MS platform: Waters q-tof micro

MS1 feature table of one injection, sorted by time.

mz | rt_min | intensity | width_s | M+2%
644.595 | 6.02 | 3.7e3 | 3 | -
774.647 | 6.02 | 2.3e3 | 2 | -
709.518 | 6.02 | 2.0e3 | 2 | -
711.534 | 6.03 | 8.1e3 | 3 | 18
695.560 | 6.03 | 7.3e3 | 3 | -
660.562 | 6.03 | 2.7e3 | 3 | -
789.690 | 6.03 | 2.4e3 | 2 | -
722.513 | 6.03 | 1.8e3 | 12 | -
804.655 | 6.04 | 4.7e3 | 2 | -
642.582 | 6.04 | 5.9e3 | 3 | -
602.589 | 6.04 | 5.2e3 | 2 | -
658.553 | 6.04 | 4.2e3 | 2 | -
686.582 | 6.04 | 2.5e3 | 2 | -
920.711 | 6.04 | 4.0e3 | 3 | -
878.701 | 6.06 | 8.3e3 | 4 | -
826.633 | 6.06 | 3.3e3 | 2 | -
620.595 | 6.06 | 2.5e3 | 3 | -
704.596 | 6.06 | 1.9e3 | 3 | -
826.649 | 6.06 | 3.3e3 | 4 | -
840.600 | 6.06 | 1.4e3 | 2 | -
685.518 | 6.06 | 6.2e3 | 2 | -
593.599 | 6.06 | 5.0e3 | 2 | -
669.544 | 6.06 | 4.8e3 | 2 | -
874.665 | 6.06 | 3.8e3 | 3 | -
666.641 | 6.06 | 3.6e3 | 3 | -
688.622 | 6.06 | 3.2e3 | 3 | -
649.629 | 6.06 | 2.4e3 | 3 | -
615.578 | 6.06 | 1.5e3 | 2 | -
918.695 | 6.07 | 5.1e3 | 2 | -
596.597 | 6.07 | 3.7e3 | 3 | -
710.385 | 6.07 | 4.1e3 | 7 | -
664.591 | 6.08 | 5.1e3 | 2 | -
751.414 | 6.08 | 3.6e3 | 4 | -
341.306 | 6.08 | 2.1e3 | 2 | -
777.421 | 6.08 | 2.0e3 | 2 | -
665.589 | 6.08 | 1.9e3 | 3 | -
827.658 | 6.08 | 1.8e3 | 2 | -
711.382 | 6.08 | 4.9e3 | 7 | -
850.672 | 6.08 | 1.8e3 | 2 | -
875.667 | 6.08 | 1.5e3 | 2 | -
628.608 | 6.08 | 1.3e3 | 1 | -
801.683 | 6.08 | 1.0e4 | 2 | -
649.636 | 6.08 | 3.9e3 | 3 | -
678.647 | 6.09 | 4.7e3 | 4 | -
840.616 | 6.09 | 1.3e3 | 3 | -
824.660 | 6.09 | 7.4e3 | 4 | -
707.697 | 6.09 | 1.8e3 | 2 | -
788.614 | 6.09 | 1.8e3 | 4 | -
779.661 | 6.09 | 1.6e3 | 3 | -
834.677 | 6.10 | 6.0e3 | 2 | -
790.561 | 6.10 | 4.8e3 | 6 | -
721.508 | 6.10 | 4.4e3 | 25 | -
894.697 | 6.10 | 4.2e3 | 3 | -
650.644 | 6.10 | 3.6e3 | 2 | -
850.657 | 6.10 | 2.8e3 | 1 | -
660.621 | 6.10 | 2.2e3 | 3 | -
698.587 | 6.10 | 2.0e3 | 4 | -
812.541 | 6.10 | 1.4e3 | 3 | -
812.699 | 6.10 | 8.8e3 | 2 | -
798.637 | 6.10 | 3.7e3 | 3 | -
642.615 | 6.10 | 3.0e3 | 3 | -
814.695 | 6.10 | 2.0e3 | 2 | -
679.644 | 6.10 | 1.8e3 | 3 | -
718.677 | 6.10 | 1.7e3 | 3 | -
642.621 | 6.10 | 3.4e3 | 2 | -
825.654 | 6.10 | 2.8e3 | 5 | -
695.540 | 6.10 | 2.2e3 | 2 | -
646.615 | 6.10 | 1.9e3 | 2 | -
784.625 | 6.11 | 3.8e3 | 3 | 37
682.613 | 6.11 | 2.4e3 | 4 | -
788.621 | 6.11 | 2.3e3 | 3 | -
814.632 | 6.11 | 4.0e3 | 2 | -
799.643 | 6.11 | 2.0e3 | 3 | -
736.542 | 6.11 | 1.4e3 | 3 | -
706.682 | 6.11 | 3.4e3 | 3 | -
664.457 | 6.11 | 2.8e3 | 13 | -
686.586 | 6.12 | 4.4e3 | 3 | 18
669.527 | 6.12 | 1.8e3 | 2 | -
762.606 | 6.12 | 1.4e3 | 1 | -
648.628 | 6.12 | 1.1e4 | 4 | -
670.612 | 6.13 | 6.2e3 | 3 | -
590.588 | 6.13 | 5.8e3 | 3 | -
809.621 | 6.13 | 2.6e3 | 2 | -
808.623 | 6.13 | 5.9e3 | 3 | 23
630.580 | 6.13 | 5.7e3 | 3 | 29
666.649 | 6.13 | 2.4e3 | 2 | -
750.409 | 6.14 | 8.4e3 | 7 | 61
808.663 | 6.14 | 2.9e3 | 3 | -
608.595 | 6.14 | 2.5e3 | 2 | -
708.505 | 6.14 | 2.3e3 | 2 | -
786.681 | 6.14 | 2.6e3 | 3 | -
709.383 | 6.14 | 8.3e3 | 8 | -
646.555 | 6.14 | 4.6e3 | 2 | -
824.688 | 6.14 | 2.0e3 | 3 | -
777.414 | 6.14 | 1.6e3 | 5 | -
786.697 | 6.14 | 1.4e3 | 2 | -
759.610 | 6.15 | 3.8e3 | 2 | -
947.727 | 6.15 | 2.7e3 | 3 | -
635.616 | 6.15 | 1.6e3 | 3 | -
673.570 | 6.15 | 2.5e3 | 4 | -
